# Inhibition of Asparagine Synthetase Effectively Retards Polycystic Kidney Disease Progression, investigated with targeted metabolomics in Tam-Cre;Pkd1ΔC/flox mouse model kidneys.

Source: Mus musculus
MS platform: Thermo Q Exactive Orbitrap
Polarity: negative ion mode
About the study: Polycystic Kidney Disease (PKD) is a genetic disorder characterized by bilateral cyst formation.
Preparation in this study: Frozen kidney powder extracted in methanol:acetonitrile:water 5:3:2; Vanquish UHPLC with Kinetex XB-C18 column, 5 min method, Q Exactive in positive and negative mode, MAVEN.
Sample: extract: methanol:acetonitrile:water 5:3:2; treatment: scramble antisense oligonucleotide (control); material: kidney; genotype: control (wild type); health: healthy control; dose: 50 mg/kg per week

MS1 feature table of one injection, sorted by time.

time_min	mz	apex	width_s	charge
2.23	617.482	2.6e5	7	-
2.23	612.404	2.1e5	8	-
2.23	183.139	1.9e5	2	-
2.23	547.422	1.4e5	7	-
2.23	385.253	1.1e5	3	-
2.23	481.302	8.4e4	7	-
2.23	677.449	7.4e4	5	-
2.23	375.269	7.1e4	3	-
2.23	314.078	7.5e5	1	-
2.23	315.075	5.6e5	1	-
2.23	297.047	4.1e5	2	-
2.23	426.187	3.2e5	11	-
2.23	535.403	2.6e5	11	1
2.23	97.328	2.4e5	3	-
2.23	324.213	2.4e5	1	-
2.23	136.863	2.0e5	2	-
2.23	315.197	1.8e5	2	-
2.23	399.275	1.1e5	3	-
2.23	702.597	1.0e5	6	-
2.23	199.061	7.3e4	3	-
2.24	249.150	3.5e5	1	-
2.24	788.545	3.0e5	6	-
2.24	427.182	2.4e5	13	-
2.24	375.310	2.3e5	3	-
2.24	563.451	2.1e5	1	-
2.24	539.359	1.9e5	1	-
2.24	597.368	1.7e5	7	-
2.24	807.501	8.5e4	2	-
2.24	105.019	8.4e4	1	-
2.24	287.114	8.0e4	3	-
2.24	66.010	7.9e4	2	-
2.24	84.947	6.5e4	3	-
2.24	97.579	6.4e4	7	-
2.24	611.037	6.9e5	1	-
2.24	88.167	4.6e5	2	-
2.24	597.021	3.5e5	1	-
2.24	788.523	2.3e5	8	-
2.24	389.331	2.2e5	32	-
2.24	88.279	2.0e5	1	-
2.24	325.238	1.9e5	2	-
2.24	191.108	1.5e5	1	-
2.24	93.725	1.4e5	2	-
2.24	134.047	1.4e5	9	-
2.24	387.294	1.3e5	21	-
2.24	579.390	1.2e5	2	-
2.24	387.061	1.1e5	1	-
2.24	231.087	1.1e5	2	-
2.24	507.304	1.0e5	2	-
2.24	161.046	9.3e4	15	-
2.24	893.428	8.5e4	2	-
2.24	202.076	7.2e4	5	-
2.24	269.118	1.5e5	1	-
2.24	227.015	9.0e4	5	-
2.24	166.040	8.9e4	8	-
2.24	339.254	8.5e4	2	-
2.24	533.393	7.9e4	2	-
2.25	313.238	7.2e5	2	1
2.25	106.041	6.0e5	2	-
2.25	835.532	3.6e5	6	-
2.25	787.511	2.4e5	10	-
2.25	93.824	1.1e5	10	-
2.25	461.349	1.1e5	15	-
2.25	726.500	9.5e4	4	-
2.25	84.009	8.6e4	2	-
2.25	470.261	4.5e5	18	-
2.25	855.503	4.5e5	2	1
2.25	243.197	4.4e5	2	-
2.25	645.532	3.2e5	2	1
2.25	537.311	2.9e5	1	-
2.25	419.152	2.8e5	15	-
2.25	97.328	2.7e5	3	-
2.25	806.498	2.5e5	4	-
2.25	256.236	1.6e5	4	-
2.25	876.506	1.4e5	2	1
2.25	713.494	1.3e5	4	-
2.25	527.253	1.1e5	18	-
2.26	454.274	4.1e5	15	1
2.26	241.056	2.4e5	8	-
2.26	388.155	2.0e5	1	-
2.26	874.491	1.4e5	3	-
2.26	90.059	1.3e5	5	-
2.26	760.513	1.1e5	5	-
2.26	792.576	7.4e4	2	-
2.26	134.865	5.1e5	35	-
2.26	288.218	2.5e5	1	-
2.26	895.206	2.4e5	8	-
2.26	392.284	2.0e5	3	-
2.26	136.863	1.7e5	2	-
2.26	624.203	1.7e5	2	-
2.26	278.189	1.6e5	1	-
2.26	712.490	1.5e5	3	-
2.26	789.548	1.4e5	7	-
2.26	383.280	1.4e5	1	-
2.26	224.028	1.3e5	7	-
2.26	898.491	1.3e5	9	1
2.26	654.360	1.2e5	7	-
2.26	307.205	1.1e5	5	-
2.26	526.203	1.0e5	1	-
2.26	127.040	9.9e4	4	-
2.26	750.544	9.5e4	9	-
2.26	424.273	7.8e4	5	-
2.26	221.082	6.8e4	2	-
2.27	165.041	6.3e5	8	-
2.27	831.502	2.3e5	2	1
2.27	838.559	1.8e5	4	1
2.27	287.223	1.2e5	1	-
2.27	225.025	1.1e5	4	-
2.27	138.860	8.5e4	2	-
2.27	295.228	4.3e5	2	1
2.27	327.254	3.8e5	1	-
2.27	325.079	2.4e5	1	-
2.27	724.988	1.5e5	9	-
2.27	319.228	1.1e5	3	-
2.27	592.364	1.0e5	6	-
2.28	875.493	7.6e4	8	-
2.28	893.611	6.6e4	2	-
2.28	850.572	6.5e5	1	1
2.28	723.981	1.8e5	5	2
2.28	725.996	1.3e5	3	-
2.28	389.340	9.1e4	1	-
2.28	215.056	7.7e4	3	-
2.28	145.051	7.4e4	3	-
2.28	136.893	7.3e4	5	-
2.29	85.501	5.4e5	2	-
2.29	876.588	4.5e5	1	1
2.29	85.612	2.1e5	2	-
2.29	809.512	1.8e5	3	-
2.29	248.582	1.3e5	7	-
2.29	575.417	1.1e5	2	-
2.29	723.479	1.0e5	6	-
2.29	870.431	9.9e4	2	-
2.29	823.530	9.5e4	2	-
2.29	185.082	9.0e4	2	-
2.29	229.072	8.1e4	2	-
2.29	213.150	7.9e4	2	-
2.29	435.260	7.9e4	2	-
2.29	392.309	6.5e5	34	-
2.29	386.274	4.8e5	2	1
2.29	97.328	2.4e5	4	-
2.29	389.288	2.0e5	3	-
2.29	136.863	1.8e5	3	-
2.29	375.278	1.8e5	6	-
2.29	399.275	1.7e5	2	-
2.29	242.176	8.2e4	6	-
2.29	91.058	6.6e5	2	-
2.29	91.170	2.6e5	2	-
2.29	834.577	2.6e5	1	-
2.29	613.032	2.4e5	2	-
2.29	107.923	1.7e5	5	-
2.29	897.204	1.2e5	7	-
2.29	864.448	1.0e5	5	-
2.29	196.029	7.0e4	1	-
2.29	128.035	6.8e4	4	-
2.30	389.322	4.3e5	11	-
2.30	240.059	3.8e5	12	-
2.30	870.185	1.9e5	6	-
2.30	919.444	1.8e5	2	1
2.30	561.438	1.6e5	12	-
2.30	599.508	1.6e5	2	-
2.30	467.232	1.5e5	2	-
2.30	291.200	1.4e5	5	-
2.30	723.497	9.9e4	10	-
2.30	330.292	9.7e4	9	-
2.30	843.594	9.1e4	3	-
2.30	97.947	6.4e5	1	-
2.30	867.186	2.9e5	9	1
2.30	527.450	1.5e5	1	-
2.30	791.487	1.3e5	1	-
2.30	241.072	1.1e5	3	-
2.30	765.508	8.9e4	15	-
2.30	137.987	7.3e4	4	-
2.30	669.298	6.7e4	3	-
2.30	779.590	6.7e4	2	-
2.31	106.041	6.6e5	1	-
2.31	83.025	4.8e5	2	-
2.31	894.206	3.5e5	10	-
2.31	197.155	3.4e5	2	-
2.31	71.014	1.4e5	9	-
2.31	417.172	9.2e4	4	-
2.31	837.548	8.0e4	2	-
2.31	114.020	7.2e4	9	-
2.31	98.059	4.3e5	2	-
2.31	869.185	3.6e5	4	-
2.31	123.902	1.3e5	9	-
2.31	798.527	1.3e5	4	-
2.31	775.549	1.3e5	3	-
2.31	98.170	1.0e5	1	-
2.31	309.174	9.7e4	5	-
2.31	218.852	7.6e4	2	-
2.31	199.007	7.0e4	3	-
2.31	273.134	6.7e4	7	-
2.32	725.493	1.4e5	5	-
2.32	761.581	9.0e4	3	-
2.32	470.286	6.5e4	5	-
2.32	591.321	9.4e4	3	-
2.33	425.364	1.6e5	4	-
2.33	341.270	1.6e5	2	-
2.33	345.168	7.8e4	1	-
2.33	424.274	7.1e4	3	-
2.33	871.550	3.8e5	3	-
2.33	160.937	1.6e5	4	-
2.33	677.449	7.8e4	5	-
2.33	112.988	7.7e4	2	-
2.33	565.466	7.5e5	1	1
2.33	166.994	3.0e5	16	-
2.33	136.863	1.9e5	1	-
2.33	368.193	1.4e5	13	-
2.33	257.103	8.9e4	8	-
2.33	455.277	6.8e4	4	-
2.34	515.450	7.6e5	2	1
2.34	541.375	3.5e5	2	-
2.34	491.359	2.9e5	2	1
2.34	191.181	1.9e5	1	-
2.34	895.442	8.0e4	2	-
2.34	427.190	6.6e4	4	-
2.34	872.553	2.1e5	4	-
2.34	88.391	1.8e5	2	-
2.34	247.170	1.1e5	1	-
2.34	871.182	1.0e5	8	-
2.34	215.056	7.6e4	3	-
2.34	760.513	6.6e4	2	-
2.34	96.009	6.4e4	3	-
2.35	734.476	2.2e5	2	1
2.35	600.204	2.1e5	4	-
2.35	474.388	2.0e5	5	-
2.35	319.228	1.7e5	1	-
2.35	611.329	1.1e5	9	-
2.35	299.259	9.9e4	3	-
2.35	241.108	9.0e4	5	-
2.35	287.114	8.7e4	5	-
2.35	417.172	8.1e4	3	-
2.35	127.040	8.1e4	3	-
2.35	596.348	7.6e4	3	-
2.35	443.242	6.6e5	25	1
2.35	568.982	2.9e5	1	-
2.35	896.204	2.5e5	7	-
2.35	112.955	1.9e5	19	-
2.35	285.244	1.7e5	2	-
2.35	313.165	1.3e5	7	-
2.35	167.038	1.2e5	2	-
2.35	526.203	1.2e5	7	-
2.35	603.448	7.6e4	3	-
2.35	168.989	6.7e4	2	-
2.36	166.040	2.0e5	2	-
2.36	603.482	4.3e5	1	1
2.36	553.466	2.6e5	2	-
2.36	529.375	1.3e5	1	-
2.36	229.196	1.3e5	1	-
2.36	904.619	1.3e5	2	-
2.36	345.243	1.2e5	2	-
2.36	455.268	1.1e5	4	-
2.36	145.051	1.0e5	3	-
2.36	390.294	8.9e4	3	-
2.37	878.604	3.5e5	2	-
2.37	295.228	3.2e5	2	-
2.37	367.285	1.1e5	5	-
2.37	131.035	9.6e4	8	-
2.37	580.394	8.2e4	1	-
2.37	601.206	7.6e4	3	-
2.37	311.296	7.4e4	2	-
2.37	870.617	7.3e4	3	-
2.37	411.234	7.2e4	2	-
2.37	445.239	2.7e5	22	-
2.37	469.283	2.7e5	7	-
2.37	611.384	2.5e5	26	-
2.37	283.228	1.6e5	2	-
2.37	408.269	1.6e5	12	-
2.37	539.326	1.4e5	11	-
2.37	393.312	9.4e4	10	-
2.37	213.150	7.9e4	2	-
2.37	624.203	7.8e4	2	-
2.37	533.393	7.7e4	7	-
2.37	779.590	7.2e4	3	-
2.38	515.236	7.2e4	2	-
2.38	126.965	6.9e5	81	-
2.38	507.191	1.3e5	8	-
2.38	369.259	1.1e5	6	-
2.38	511.369	8.4e4	2	-
2.38	229.108	8.2e4	2	-
2.38	221.082	7.9e4	6	-
2.38	207.106	6.8e4	2	-
2.38	173.082	6.6e4	2	-
2.38	888.624	2.6e5	2	1
2.38	97.328	2.2e5	2	-
2.38	401.141	1.7e5	5	-
2.38	867.539	1.4e5	3	-
2.38	589.336	1.0e5	6	-
2.38	723.980	6.3e4	2	-
2.39	95.392	6.0e5	2	-
2.39	862.609	3.0e5	1	1
2.39	136.863	2.1e5	3	-
2.39	277.184	1.3e5	13	-
2.39	471.264	1.2e5	10	-
2.39	957.443	1.1e5	3	-
2.39	808.511	1.1e5	2	-
2.39	211.170	8.7e4	4	-
2.39	98.171	3.3e5	2	-
2.39	552.273	2.9e5	2	-
2.39	793.503	2.8e5	3	1
2.39	847.550	2.4e5	2	1
2.39	408.269	1.8e5	2	-
2.39	311.259	1.7e5	1	-
2.39	98.283	1.5e5	1	-
2.39	95.503	1.4e5	2	-
2.39	551.362	1.2e5	10	-
2.39	397.254	1.1e5	11	-
2.39	196.029	9.6e4	5	-
2.39	214.381	9.3e4	1	-
2.39	327.180	8.6e4	2	-
2.39	618.485	6.6e4	3	-
2.40	758.477	1.4e5	3	-
2.40	345.168	9.9e4	5	-
2.40	91.282	8.6e4	4	-
2.40	761.534	7.8e4	3	-
2.40	189.040	7.3e4	2	-
2.40	80.917	6.1e5	68	-
2.40	342.178	4.1e5	12	-
2.40	265.181	3.2e5	1	-
2.40	297.280	2.3e5	3	-
2.40	344.175	1.7e5	4	-
2.40	443.259	9.2e4	5	-
2.40	227.015	8.0e4	2	-
2.40	75.009	7.0e4	6	-
2.41	140.986	8.3e4	5	-
2.41	381.260	7.1e4	2	-
2.41	470.286	7.1e4	5	-
2.41	287.994	6.4e4	6	-
2.41	143.071	1.5e5	3	-
2.41	469.292	1.3e5	6	-
2.41	614.563	9.9e4	2	-
2.41	309.174	8.5e4	2	-
2.41	351.196	7.7e4	2	-
2.41	653.460	6.6e4	3	-
2.42	315.254	1.9e5	2	-
2.42	375.278	1.6e5	7	-
2.42	712.487	8.3e4	3	2
2.42	596.348	6.7e4	4	-
2.42	97.579	6.6e4	16	-
2.42	83.025	6.5e5	2	-
2.42	97.328	2.2e5	2	-
2.42	873.565	1.5e5	2	-
2.42	194.049	1.3e5	12	-
2.42	902.522	9.5e4	14	-
2.42	563.248	8.7e4	12	-
2.42	283.228	8.4e4	2	-
2.42	341.196	6.6e4	2	-
2.42	351.210	6.5e4	3	-
2.42	85.725	4.0e5	2	-
2.42	120.032	2.2e5	3	-
2.42	614.358	1.8e5	3	-
2.42	85.836	1.6e5	2	-
2.42	740.518	1.1e5	4	-
2.42	521.387	1.0e5	6	-
2.42	899.494	9.7e4	5	-
2.42	907.535	7.3e4	2	-
2.42	72.993	6.9e4	6	-
2.43	500.234	6.3e5	1	1
2.43	525.201	3.3e5	22	-
2.43	249.186	2.7e5	1	-
2.43	724.485	7.8e4	3	-
2.43	241.108	6.5e4	4	-
2.43	786.508	4.7e5	5	1
2.43	673.563	3.7e5	2	1
2.43	605.406	1.5e5	3	-
2.43	871.443	1.4e5	2	1
2.43	725.494	8.8e4	3	-
2.43	412.172	6.9e4	2	-
2.44	607.443	2.3e5	1	-
2.44	361.278	2.2e5	3	-
2.44	565.342	1.4e5	1	-
2.44	347.171	1.0e5	1	-
2.44	305.192	7.6e4	4	-
2.44	275.054	7.0e4	3	-
2.44	361.187	3.2e5	1	-
2.44	136.863	1.9e5	2	-
2.44	118.918	1.5e5	5	-
2.44	337.143	1.4e5	1	-
2.44	65.015	1.0e5	4	-
2.44	395.293	9.3e4	5	-
2.44	564.344	8.3e4	3	-
2.44	446.242	7.2e4	4	-
2.45	145.051	2.2e5	2	-
2.45	301.166	2.1e5	1	-
2.45	333.220	1.2e5	2	-
2.45	404.292	8.5e4	5	-
2.45	761.580	6.7e4	3	-
2.45	275.202	1.7e5	1	-
2.45	156.912	8.1e4	5	-
2.45	243.124	7.6e4	4	-
2.46	512.290	6.6e4	5	-
2.46	447.064	5.6e5	1	1
2.46	483.041	1.3e5	1	-
2.46	466.310	1.0e5	4	-
2.46	405.286	8.6e4	10	-
2.46	846.616	8.3e4	2	-
2.46	234.976	7.9e4	6	-
2.46	227.093	7.1e4	3	-
2.46	173.118	6.3e4	3	-
2.46	93.824	6.2e4	2	-
2.47	896.538	6.5e4	3	-
